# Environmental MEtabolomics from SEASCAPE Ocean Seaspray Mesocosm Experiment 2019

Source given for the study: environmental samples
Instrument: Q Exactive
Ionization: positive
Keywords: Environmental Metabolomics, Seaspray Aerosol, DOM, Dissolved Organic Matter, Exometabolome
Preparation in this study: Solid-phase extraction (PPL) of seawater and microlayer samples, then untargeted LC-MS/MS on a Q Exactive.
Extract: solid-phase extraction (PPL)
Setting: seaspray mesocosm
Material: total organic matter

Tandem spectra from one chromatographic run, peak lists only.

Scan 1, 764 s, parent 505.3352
180.1383 [1]
184.0733 [1]
505.3358 [100]

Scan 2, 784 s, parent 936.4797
107.0729 [3]
166.0865 [100]
167.0900 [12]
296.1133 [5]
310.1292 [7]
472.1820 [6]

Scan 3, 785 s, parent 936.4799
107.0729 [2]
166.0865 [100]
167.0898 [15]
296.1130 [6]
310.1288 [7]
472.1824 [5]

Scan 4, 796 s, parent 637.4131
117.0546 [100]
184.0747 [66]

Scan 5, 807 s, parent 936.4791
107.0727 [2]
166.0862 [100]
167.0895 [10]
296.1115 [6]
310.1286 [7]
472.1814 [6]

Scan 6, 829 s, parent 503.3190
84.0778 [1]
84.0831 [1]
97.0672 [1]
142.0885 [1]
149.0254 [1]
184.1351 [1]
305.1576 [25]
306.1607 [2]
424.2880 [1]
425.2850 [1]
442.2945 [1]
443.2998 [1]
484.3065 [2]
485.3116 [2]
503.3201 [100]

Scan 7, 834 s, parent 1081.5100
85.0280 [4]
115.0385 [4]
127.0389 [10]
133.0489 [6]
205.0963 [6]
249.0868 [4]
549.3682 [6]
550.3708 [8]
551.3730 [5]
567.3638 [68]
568.2961 [8]
568.3671 [100]
569.2974 [8]
569.3699 [97]

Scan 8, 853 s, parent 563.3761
563.2675 [6]
563.3090 [11]
563.3956 [100]

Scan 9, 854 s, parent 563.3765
563.2681 [6]
563.3097 [12]
563.3963 [100]

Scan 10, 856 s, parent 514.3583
73.0646 [65]
131.0703 [100]
145.0854 [4]

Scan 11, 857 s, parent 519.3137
403.1744 [82]
447.2922 [100]

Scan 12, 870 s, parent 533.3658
349.1841 [100]

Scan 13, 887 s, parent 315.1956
107.0855 [7]
109.0646 [7]
119.0854 [7]
121.1010 [7]
131.0854 [7]
135.0804 [24]
137.0960 [8]
145.1019 [8]
149.0964 [13]
150.1039 [9]
157.1010 [12]
159.0801 [7]
161.0959 [13]
163.1117 [10]
171.1170 [8]
173.0959 [7]
175.1115 [8]
185.0956 [7]
187.1114 [12]
195.1168 [8]
199.1117 [14]
201.1268 [7]
213.1274 [13]
227.1068 [9]
227.1424 [9]
241.1242 [9]
241.1596 [11]
255.1378 [11]
255.1739 [16]
259.0946 [8]
269.1537 [10]
269.1907 [18]
283.1700 [13]
297.1508 [9]
297.1866 [19]
315.1975 [100]

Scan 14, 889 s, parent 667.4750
209.0783 [56]
463.3755 [100]
553.4194 [26]
649.4883 [99]

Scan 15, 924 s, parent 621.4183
104.1067 [62]
184.0727 [100]
387.2151 [64]

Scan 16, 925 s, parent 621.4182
104.1072 [24]
149.0237 [34]
184.0734 [100]

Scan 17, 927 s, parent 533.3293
184.0725 [100]

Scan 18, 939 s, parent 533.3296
533.2298 [5]
533.2658 [12]
533.3470 [100]
533.4294 [3]

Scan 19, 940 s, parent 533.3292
533.2299 [6]
533.2666 [11]
533.3475 [100]
533.4299 [3]

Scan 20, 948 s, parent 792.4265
198.0517 [3]
253.1303 [5]
303.1431 [4]
304.1261 [8]
320.1456 [3]
352.1992 [8]
354.2146 [7]
375.1411 [4]
375.2001 [100]
376.2037 [18]
380.1940 [18]
381.1975 [4]
398.2045 [21]
399.2073 [4]
403.1937 [4]
412.2191 [3]
421.2048 [5]
465.2846 [3]
491.2632 [8]
509.2859 [7]
511.3042 [11]
512.2947 [4]
522.2853 [21]
523.2889 [9]
524.2971 [3]
550.2834 [3]
568.2961 [10]
569.2809 [4]
605.3668 [4]
633.3632 [5]
634.3592 [3]
635.3792 [6]
661.3643 [10]
662.3658 [5]
679.3751 [14]
680.3778 [6]

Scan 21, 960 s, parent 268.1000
167.9936 [1]
184.1127 [1]
197.0642 [1]
198.0655 [1]
212.1071 [12]
222.0408 [4]
225.0949 [2]
225.1269 [1]
226.0971 [2]
236.1080 [1]
240.1019 [2]
250.0361 [1]
268.0970 [100]

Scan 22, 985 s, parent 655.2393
122.0711 [8]
447.2272 [3]
465.2406 [3]
474.2121 [3]
475.2140 [5]
476.2311 [4]
477.2277 [12]
479.2567 [3]
493.2230 [9]
502.1987 [4]
503.2084 [4]
506.2422 [3]
507.2524 [20]
508.1562 [6]
508.2474 [100]
509.2455 [18]
510.2381 [7]
520.2206 [3]
523.2341 [15]
524.2573 [10]
533.2347 [12]
534.2426 [21]
535.2377 [7]
536.2202 [4]
537.1487 [5]
537.2299 [42]
538.2326 [7]
550.2391 [3]
551.2464 [8]
552.2496 [3]
556.2485 [2]
568.1623 [2]
568.2522 [18]
569.2535 [3]
595.2429 [12]
596.2449 [3]

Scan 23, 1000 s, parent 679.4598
110.9259 [32]
122.0716 [39]
184.0732 [100]
189.1279 [33]

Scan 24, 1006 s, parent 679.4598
149.0225 [74]
184.0718 [75]
635.2056 [100]

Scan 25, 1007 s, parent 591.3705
184.0741 [100]

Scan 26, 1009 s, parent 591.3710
104.1069 [100]

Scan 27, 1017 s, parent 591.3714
104.1069 [100]
184.0736 [74]

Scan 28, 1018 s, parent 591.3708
591.2545 [6]
591.2975 [11]
591.3906 [100]
591.4886 [3]

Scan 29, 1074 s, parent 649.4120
104.1070 [57]
132.1024 [24]
184.0734 [100]

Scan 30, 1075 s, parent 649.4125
86.0965 [18]
104.1069 [46]
132.1022 [18]
184.0731 [100]

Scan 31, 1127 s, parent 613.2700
390.1792 [7]
422.2431 [10]
423.2254 [17]
424.2195 [8]
439.2113 [8]
452.2149 [8]
453.2027 [9]
466.2313 [25]
467.2260 [21]
468.2249 [18]
478.2474 [6]
480.2542 [6]
481.2380 [7]
494.2725 [8]
495.2793 [18]
496.2626 [28]
497.2633 [10]
509.2707 [9]
512.2429 [7]
535.2534 [6]
537.2692 [8]
538.2702 [21]
539.2628 [67]
540.1691 [9]
540.2596 [91]
541.3043 [21]
552.2720 [12]
553.2662 [28]
554.2666 [10]
566.2851 [10]
567.2825 [44]
568.3047 [51]
569.2042 [11]
569.3012 [100]
570.2997 [38]
595.2759 [7]

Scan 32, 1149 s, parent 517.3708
349.1832 [100]

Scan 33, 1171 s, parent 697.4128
104.1072 [26]
155.0677 [18]
184.0732 [100]
199.0570 [40]
199.0939 [22]
227.0894 [21]
227.1275 [17]
229.1051 [15]
243.0844 [16]
271.1168 [24]
271.1532 [26]
287.1480 [16]
315.1439 [15]
359.1720 [26]
375.1644 [15]
447.2289 [22]
463.2238 [21]
624.3178 [18]

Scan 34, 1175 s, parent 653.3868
184.0738 [54]
547.2549 [79]
593.2999 [100]

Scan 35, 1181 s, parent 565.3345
155.0313 [77]
184.0728 [34]
199.0582 [100]
216.0606 [38]
227.0890 [57]
243.0837 [45]
287.1501 [35]
315.1428 [38]
453.2188 [36]
491.2185 [33]
492.2220 [34]
493.2398 [37]

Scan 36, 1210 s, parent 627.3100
91.0989 [3]
99.0358 [3]
152.0162 [3]
185.0217 [3]
209.9643 [2]
380.2680 [2]
416.2302 [3]
421.2476 [3]
422.2489 [7]
423.2462 [16]
465.2292 [9]
466.2319 [19]
467.2355 [41]
478.2715 [4]
481.2631 [6]
494.2676 [5]
495.2794 [7]
508.2909 [4]
509.3004 [14]
510.2910 [32]
523.3162 [5]
539.2742 [6]
549.2929 [5]
551.3058 [8]
552.2719 [12]
553.2913 [39]
554.2117 [10]
554.2977 [100]
566.3051 [5]
567.3054 [16]
581.2366 [4]
581.3271 [27]
582.3360 [6]
583.2458 [10]
583.3395 [94]
595.3015 [5]

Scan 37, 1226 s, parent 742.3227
184.0727 [9]
434.2514 [4]
447.2261 [2]
449.2413 [3]
459.2162 [5]
460.1718 [5]
460.2255 [100]
461.2307 [42]
462.2449 [4]
476.2677 [3]
477.2373 [3]
485.2341 [25]
486.2428 [7]
487.2217 [5]
488.2302 [4]
489.2283 [5]
492.1923 [5]
492.2515 [60]
493.2548 [18]
503.2547 [4]
505.2233 [32]
506.2251 [10]
515.2440 [21]
516.2489 [8]
519.2385 [16]
520.2451 [20]
521.2535 [5]
531.1734 [4]
531.2387 [52]
532.2423 [17]
533.2666 [4]
541.2291 [5]
547.2831 [3]
559.2346 [30]
560.2364 [11]
591.2593 [5]

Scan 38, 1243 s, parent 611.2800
461.2350 [10]
477.2332 [16]
478.2386 [19]
479.2465 [7]
485.2447 [6]
486.2491 [7]
487.2424 [38]
488.2254 [10]
491.2497 [7]
500.2321 [7]
501.2195 [26]
505.2531 [34]
506.2354 [12]
515.2542 [13]
516.2557 [7]
517.2513 [49]
519.2452 [11]
520.2512 [9]
523.2663 [24]
531.2526 [10]
532.2571 [10]
533.1837 [11]
533.2627 [100]
543.2495 [7]
550.2715 [12]
551.2759 [35]
552.1940 [9]
552.2827 [63]
561.2599 [66]
565.2927 [18]
579.2723 [26]
593.1945 [7]
593.2880 [57]

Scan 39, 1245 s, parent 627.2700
390.2153 [6]
423.2513 [6]
452.2267 [11]
453.2197 [30]
454.2348 [8]
465.2353 [10]
466.2318 [20]
467.2361 [50]
468.2420 [29]
479.2820 [6]
481.2615 [6]
493.2712 [10]
494.2292 [9]
494.2791 [19]
495.2663 [46]
496.2857 [10]
504.2450 [13]
505.2529 [31]
506.2631 [7]
511.2246 [15]
521.2639 [9]
522.2596 [13]
523.2621 [57]
524.2512 [8]
525.2400 [28]
528.2797 [10]
538.2578 [13]
539.2605 [42]
540.1970 [8]
540.2640 [100]
549.2417 [18]
566.2662 [9]
567.2512 [62]
581.2867 [6]
583.3019 [9]
609.2828 [6]

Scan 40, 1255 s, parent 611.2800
460.2269 [5]
461.2327 [9]
476.2277 [5]
477.2310 [6]
478.2370 [15]
479.2444 [9]
485.2446 [5]
486.2484 [7]
487.2413 [35]
488.2211 [8]
491.2469 [6]
496.2845 [6]
501.2327 [8]
504.2608 [6]
505.2539 [21]
506.2301 [5]
515.2377 [13]
516.2589 [5]
517.2491 [42]
518.2347 [5]
520.2514 [5]
523.2650 [14]
531.2592 [8]
532.2470 [15]
533.1797 [9]
533.2444 [100]
543.2440 [8]
550.2676 [8]
551.2729 [25]
552.2804 [33]
560.2542 [5]
561.1712 [5]
561.2393 [61]
565.2902 [4]
579.2698 [12]
593.2854 [35]
